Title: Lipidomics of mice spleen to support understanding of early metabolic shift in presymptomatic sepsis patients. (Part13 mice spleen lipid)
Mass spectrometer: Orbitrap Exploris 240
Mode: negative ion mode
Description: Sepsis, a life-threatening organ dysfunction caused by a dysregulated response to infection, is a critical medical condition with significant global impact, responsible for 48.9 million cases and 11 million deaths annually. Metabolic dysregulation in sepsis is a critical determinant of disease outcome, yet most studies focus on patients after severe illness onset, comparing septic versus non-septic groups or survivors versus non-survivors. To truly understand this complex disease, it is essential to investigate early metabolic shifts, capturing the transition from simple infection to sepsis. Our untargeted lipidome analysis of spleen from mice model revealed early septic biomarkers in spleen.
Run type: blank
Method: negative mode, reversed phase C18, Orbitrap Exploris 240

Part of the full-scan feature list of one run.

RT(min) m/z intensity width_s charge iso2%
4.49 443.831 2.5e4 28 - -
4.49 299.919 2.4e4 4 - -
4.50 280.905 3.2e4 18 - -
4.50 648.791 2.3e4 6 - -
4.51 564.829 2.6e4 25 - -
4.52 214.783 2.4e4 47 - -
4.52 572.791 2.4e4 4 - -
4.52 573.789 2.3e4 4 - -
4.53 354.913 2.8e4 106 - -
4.53 280.941 2.3e4 24 - -
4.53 254.917 2.3e4 10 - -
4.54 584.206 2.7e4 5 - -
4.55 603.809 2.5e4 37 - -
4.57 569.846 2.6e4 23 - -
4.57 458.129 2.6e4 15 - -
4.60 309.174 3.2e4 58 - -
4.60 748.744 2.3e4 8 - -
4.60 546.182 2.3e4 5 - -
4.61 517.834 2.5e4 5 - -
4.62 393.171 2.3e4 10 - -
4.63 808.037 2.7e4 13 - -
4.64 564.829 2.8e4 8 - -
4.64 588.819 2.6e4 29 - -
4.64 324.882 2.4e4 19 - -
4.65 436.816 2.7e4 9 - -
4.65 309.895 2.5e4 119 - -
4.65 257.955 2.4e4 8 - -
4.65 790.782 2.4e4 5 - -
4.65 511.962 2.3e4 11 - -
4.68 323.997 3.2e4 7 - -
4.68 236.759 2.6e4 10 - -
4.68 617.227 2.4e4 5 - -
4.68 660.000 2.4e4 36 - -
4.70 272.959 3.7e4 30 - -
4.70 564.148 2.8e4 25 - -
4.70 686.773 2.8e4 21 - -
4.70 254.917 2.4e4 7 - -
4.70 651.103 2.3e4 13 - -
4.71 450.845 3.0e4 7 - -
4.71 491.359 2.7e4 24 - -
